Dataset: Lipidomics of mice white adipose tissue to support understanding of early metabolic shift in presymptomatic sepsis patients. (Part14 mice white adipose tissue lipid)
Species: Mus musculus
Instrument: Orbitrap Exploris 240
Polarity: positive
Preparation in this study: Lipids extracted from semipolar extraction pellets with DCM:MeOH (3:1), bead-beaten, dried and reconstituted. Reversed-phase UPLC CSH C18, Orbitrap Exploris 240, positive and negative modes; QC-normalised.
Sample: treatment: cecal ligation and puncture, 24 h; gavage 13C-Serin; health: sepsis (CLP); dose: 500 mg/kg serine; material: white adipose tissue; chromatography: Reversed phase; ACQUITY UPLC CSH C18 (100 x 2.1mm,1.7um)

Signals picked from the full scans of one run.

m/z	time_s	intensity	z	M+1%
899.138	598	2.2e5	-	-
692.523	599	1.9e5	1	64
1100.266	599	2.7e5	1	90
658.540	600	6.8e5	1	46
1045.204	600	4.9e5	1	104
818.568	600	2.0e5	-	-
285.242	601	9.4e5	1	18
809.654	601	2.4e5	-	-
547.472	601	1.2e6	1	38
565.483	601	6.6e5	1	38
649.435	601	4.8e5	-	-
624.557	602	2.4e6	1	44
1151.940	602	1.9e6	1	83
337.274	602	7.8e5	1	27
638.572	603	7.1e5	1	44
797.625	603	2.0e5	-	-
717.421	603	1.9e5	1	55
1003.249	609	2.8e5	1	100
1058.311	609	2.7e5	1	83
1013.268	611	1.1e6	1	82
1012.267	611	1.0e6	-	-
728.558	611	2.6e5	-	-
1030.279	611	2.4e5	-	-
710.518	611	1.8e5	-	-
1028.284	611	3.4e5	-	-
750.543	612	5.6e5	1	67
733.621	612	4.5e5	1	59
1040.301	612	3.8e5	-	-
586.522	612	3.4e5	-	-
1005.167	612	3.3e5	-	-
760.238	612	2.8e5	-	-
514.394	612	2.1e5	-	-
703.215	612	1.9e5	-	-
938.538	613	6.1e5	-	-
935.541	613	2.6e5	-	-
768.555	613	7.5e5	1	62
970.556	613	4.6e5	1	63
1026.281	613	4.6e5	1	82
877.574	613	4.5e5	-	-
866.544	613	3.9e5	-	-
685.434	613	3.5e5	-	-
701.409	613	3.0e5	-	-
893.556	614	4.4e5	-	-
839.569	614	3.6e5	-	-
1225.378	614	3.5e5	-	-
827.562	614	2.7e5	-	-
546.525	614	1.8e5	-	-
726.542	615	9.6e5	-	-
871.559	615	8.2e5	1	30
805.575	615	8.0e5	2	128
794.607	615	6.5e5	1	58
413.279	615	4.0e5	-	-
1003.531	615	3.0e5	-	-
1007.163	615	2.9e5	-	-
868.544	615	2.8e5	-	-
843.086	615	2.6e5	-	-
732.548	615	2.1e5	-	-
790.613	615	2.4e6	1	16
809.084	615	9.7e5	-	-
876.569	615	8.8e5	-	-
945.576	615	6.8e5	1	57
942.560	615	5.4e5	1	57
1013.562	615	4.9e5	1	44
818.606	615	4.1e5	-	-
1190.388	615	2.8e5	2	146
344.228	615	2.3e5	-	-
1006.529	615	2.1e5	-	-
744.452	615	2.1e5	-	-
809.535	615	1.9e5	-	-
797.590	616	7.5e5	2	86
845.652	616	6.9e5	1	62
787.481	616	6.8e5	-	-
892.544	616	3.2e5	-	-
855.575	616	3.0e5	-	-
894.566	616	2.9e5	-	-
870.552	617	1.3e6	-	-
412.778	617	8.7e5	-	-
844.651	617	7.4e5	-	-
859.691	617	7.0e5	1	59
1198.873	617	4.9e5	2	76
840.069	617	4.6e5	-	-
854.577	617	3.3e5	-	-
438.379	617	3.0e5	-	-
886.526	617	2.7e5	-	-
906.547	617	2.2e5	-	-
1399.074	617	1.9e6	1	91
1449.090	617	5.6e5	1	75
727.547	617	5.6e5	-	-
748.587	617	5.6e5	1	49
806.577	617	5.4e5	-	-
787.726	617	5.1e5	-	-
564.534	617	4.6e5	-	-
834.599	617	4.1e5	-	-
939.541	617	3.7e5	-	-
440.358	617	2.5e5	-	-
1041.298	618	3.7e5	-	-
222.113	618	2.7e5	-	-
432.280	618	2.6e5	-	-
203.081	619	6.2e5	-	-
1042.297	619	4.0e5	-	-
